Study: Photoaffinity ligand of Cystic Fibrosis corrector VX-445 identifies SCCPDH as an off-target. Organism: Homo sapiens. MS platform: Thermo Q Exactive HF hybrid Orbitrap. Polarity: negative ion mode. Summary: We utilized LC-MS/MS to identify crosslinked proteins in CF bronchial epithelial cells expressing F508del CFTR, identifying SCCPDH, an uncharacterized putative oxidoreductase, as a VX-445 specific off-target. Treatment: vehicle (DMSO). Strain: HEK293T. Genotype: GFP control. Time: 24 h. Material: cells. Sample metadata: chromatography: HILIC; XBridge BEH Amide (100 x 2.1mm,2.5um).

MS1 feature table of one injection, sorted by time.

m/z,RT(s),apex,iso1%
89.024,585,2.5e5,-
343.091,585,5.2e4,-
133.013,586,1.4e5,-
191.019,587,2.1e5,-
342.088,587,2.4e5,-
134.046,587,1.2e5,-
91.030,589,3.0e4,-
112.985,590,2.1e5,-
133.013,590,1.2e5,-
174.955,592,2.0e5,-
275.125,593,2.5e5,12
382.550,593,3.9e4,26
373.102,593,5.1e4,15
195.050,596,1.4e5,-
261.109,596,1.1e5,11
449.153,596,5.6e4,17
354.061,596,1.3e5,11
782.063,597,4.4e4,-
475.090,597,2.8e4,-
158.978,598,7.8e4,-
90.010,598,6.1e4,-
858.058,598,3.6e4,32
96.960,598,6.0e4,-
730.091,598,5.5e4,27
662.605,598,5.1e4,-
993.659,598,3.4e4,71
377.114,599,2.5e5,15
112.936,599,1.7e5,-
73.569,599,8.1e4,-
711.092,599,6.3e4,45
202.997,600,3.0e4,-
235.003,600,2.4e4,-
195.050,600,1.4e5,-
290.968,600,2.5e4,-
133.013,601,1.5e5,-
884.171,601,8.4e4,33
319.043,602,7.4e4,-
111.008,602,3.7e4,-
443.128,602,4.7e4,-
134.027,602,4.0e4,-
222.059,602,2.8e4,-
133.013,603,1.6e5,-
243.042,603,8.5e4,-
341.019,603,5.7e4,-
222.057,603,2.7e4,-
192.023,603,3.0e4,-
481.090,604,4.2e4,20
320.040,604,3.2e4,-
465.109,604,2.9e4,-
158.978,604,9.1e4,-
438.996,605,3.0e4,-
260.026,605,2.4e4,-
356.999,606,6.2e4,-
134.046,607,8.1e4,-
133.013,607,1.0e5,-
174.955,607,2.4e5,-
106.041,609,5.4e4,-
412.882,609,2.5e4,-
174.955,610,2.4e5,-
314.906,610,3.9e4,-
191.019,612,2.5e5,-
533.106,613,7.8e4,18
132.867,613,6.2e4,-
112.985,614,2.1e5,3
338.067,614,4.1e4,-
216.928,614,5.4e4,-
164.956,615,4.0e4,-
134.865,615,2.4e4,-
134.864,615,3.4e4,-
445.053,616,2.6e4,-
174.955,616,2.4e5,-
558.065,617,9.6e4,17
112.985,618,2.0e5,-
96.960,618,1.3e5,-
232.932,619,2.4e4,-
210.950,619,5.2e4,-
116.928,619,1.2e5,-
174.955,620,2.5e5,-
114.988,620,2.5e5,-
146.938,620,3.3e4,-
158.973,620,3.0e4,-
289.949,621,7.7e4,26
262.930,621,5.5e4,26
158.975,621,4.4e4,-
392.905,621,2.5e4,39
96.960,621,1.6e5,-
134.046,621,7.7e4,7
190.928,621,4.8e4,-
226.966,621,4.2e4,-
500.920,621,5.0e4,-
235.926,621,4.5e4,-
340.946,621,2.6e4,-
78.959,622,2.1e5,-
501.921,622,3.6e4,-
175.968,622,3.5e4,-
502.917,622,3.1e4,48
742.801,622,2.8e4,68
89.024,622,2.3e5,-
164.934,622,1.1e5,-
148.949,622,4.3e4,-
